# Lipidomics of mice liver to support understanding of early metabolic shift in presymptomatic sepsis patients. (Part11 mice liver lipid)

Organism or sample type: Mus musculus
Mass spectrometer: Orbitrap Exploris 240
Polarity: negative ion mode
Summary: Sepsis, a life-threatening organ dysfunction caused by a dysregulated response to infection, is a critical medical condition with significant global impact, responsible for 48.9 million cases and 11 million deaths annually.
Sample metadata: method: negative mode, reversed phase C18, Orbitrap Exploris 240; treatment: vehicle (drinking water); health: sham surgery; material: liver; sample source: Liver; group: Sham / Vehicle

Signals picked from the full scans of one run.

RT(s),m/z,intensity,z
862,646.612,2.0e5,-
862,341.049,1.8e5,-
862,718.616,1.6e5,-
863,1397.234,6.2e5,1
863,299.002,2.1e5,-
863,1349.156,1.6e5,1
863,1454.258,1.6e5,1
864,656.575,1.4e6,1
864,734.590,5.4e5,1
864,679.581,2.8e5,1
864,1366.176,2.4e5,-
864,1306.208,2.2e5,-
864,493.242,2.0e5,-
864,1357.279,1.8e5,1
864,1280.281,1.6e5,1
864,856.688,2.6e5,1
865,1224.227,2.8e5,1
866,1301.245,3.2e5,1
866,1427.118,2.1e5,-
866,1223.227,2.0e5,-
866,1187.252,1.2e6,-
866,1252.216,1.2e6,-
866,966.195,9.8e5,1
866,1367.152,6.9e5,1
866,1457.204,6.1e5,1
866,1173.289,6.1e5,1
866,1371.158,5.4e5,-
866,875.145,4.4e5,-
866,876.146,4.0e5,1
866,325.184,3.8e5,-
866,1027.248,3.6e5,1
866,1431.119,3.6e5,-
866,1264.141,3.2e5,1
866,1476.211,3.2e5,1
866,803.106,2.7e5,-
866,259.934,2.5e5,-
866,877.216,2.5e5,-
866,1431.323,2.4e5,-
866,1192.099,2.2e5,-
866,1443.180,2.0e5,-
